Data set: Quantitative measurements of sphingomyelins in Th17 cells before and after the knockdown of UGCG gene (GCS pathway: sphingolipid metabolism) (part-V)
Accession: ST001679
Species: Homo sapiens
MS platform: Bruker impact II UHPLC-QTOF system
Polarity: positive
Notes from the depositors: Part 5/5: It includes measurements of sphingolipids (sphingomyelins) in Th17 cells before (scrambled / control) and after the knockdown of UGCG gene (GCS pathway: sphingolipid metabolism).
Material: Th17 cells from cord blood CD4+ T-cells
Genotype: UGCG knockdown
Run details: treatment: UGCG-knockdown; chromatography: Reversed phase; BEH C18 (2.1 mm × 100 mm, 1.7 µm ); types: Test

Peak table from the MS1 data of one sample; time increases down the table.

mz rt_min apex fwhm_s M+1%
413.305 13.57 8.4e2 30 -
284.293 13.58 9.2e2 88 -
803.113 13.58 7.5e2 140 -
761.579 13.60 6.8e2 5 -
344.332 13.63 1.2e3 90 -
322.846 13.63 1.3e3 215 -
909.253 13.67 8.8e2 185 -
266.282 13.67 7.3e2 16 -
513.320 13.67 7.0e2 12 -
215.123 13.67 6.8e2 28 -
475.317 13.68 7.8e2 216 -
703.536 13.70 7.6e2 5 -
262.104 13.71 8.8e2 247 -
419.314 13.71 7.0e2 51 -
601.469 13.73 8.0e2 58 -
532.382 13.74 1.1e3 274 -
393.294 13.76 7.2e2 121 -
363.075 13.77 1.1e3 52 -
221.860 13.77 9.1e2 188 -
541.448 13.77 7.2e2 102 -
271.932 13.81 7.4e2 38 -
748.581 13.81 7.1e2 35 -
343.838 13.82 2.6e3 401 -
396.825 13.82 7.9e2 133 -
686.436 13.82 7.7e2 24 -
748.581 13.84 7.1e2 35 -
397.308 13.85 6.8e2 54 -
238.085 13.86 7.5e2 173 -
458.345 13.89 9.5e2 132 -
320.823 13.89 9.2e2 158 -
593.439 13.90 9.3e2 58 -
532.800 13.91 6.9e2 6 -
444.330 13.92 8.4e2 49 -
763.214 13.92 6.8e2 16 -
393.294 13.94 6.9e2 26 -
371.314 13.95 9.2e2 177 -
615.453 13.95 8.9e2 231 -
357.298 13.95 8.3e2 94 -
518.231 13.96 8.2e2 24 -
576.407 14.00 1.1e3 517 -
694.462 14.03 6.8e2 60 -
377.324 14.04 1.3e3 233 -
491.308 14.04 8.6e2 8 -
586.224 14.04 6.8e2 10 -
288.025 14.05 7.5e2 33 -
347.313 14.05 7.0e2 46 -
337.042 14.06 7.9e2 115 -
736.572 14.06 8.8e2 74 -
553.367 14.06 7.5e2 51 -
513.320 14.06 6.9e2 55 -
811.557 14.06 6.9e2 62 -
515.411 14.06 6.8e2 19 -
556.439 14.07 2.3e3 561 -
269.964 14.09 7.4e2 20 -
706.588 14.09 7.0e2 38 -
527.432 14.10 1.1e3 68 -
266.959 14.10 7.7e2 84 -
892.535 14.10 7.5e2 77 -
233.889 14.12 9.5e2 27 -
330.104 14.12 1.4e3 414 -
280.094 14.12 7.2e2 2 -
317.303 14.13 8.0e2 30 -
804.486 14.14 8.0e2 332 -
324.844 14.17 1.9e3 164 -
549.414 14.17 1.0e3 15 -
216.921 14.18 7.2e2 3 -
309.225 14.18 6.9e2 14 -
430.179 14.19 8.2e2 193 -
314.884 14.20 7.0e2 44 -
804.605 14.20 6.8e2 22 -
326.207 14.22 6.8e2 45 -
268.922 14.23 8.4e2 146 -
279.091 14.25 2.0e3 545 -
245.902 14.28 9.5e2 9 -
763.215 14.28 6.8e2 7 -
380.875 14.29 7.0e2 44 -
383.109 14.30 8.1e2 66 -
284.329 14.30 8.0e2 39 -
491.308 14.30 7.8e2 19 -
531.823 14.30 7.4e2 50 -
228.054 14.31 1.1e3 25 -
413.073 14.31 6.9e2 26 -
402.355 14.31 6.9e2 28 -
276.195 14.32 7.1e2 42 -
659.509 14.33 7.5e2 25 -
744.451 14.35 8.7e2 60 -
226.104 14.35 7.4e2 92 -
289.038 14.36 6.8e2 16 -
323.986 14.38 8.3e2 20 -
451.219 14.39 9.9e2 21 -
600.465 14.41 1.7e3 509 -
681.491 14.41 7.2e2 43 -
878.132 14.42 7.4e2 56 -
824.765 14.43 8.0e2 221 46
328.204 14.44 7.5e2 18 -
192.886 14.44 1.3e3 15 -
288.217 14.45 8.5e2 60 -
577.332 14.48 8.2e2 116 -
306.226 14.50 1.2e3 62 -
302.143 14.50 8.4e2 6 -
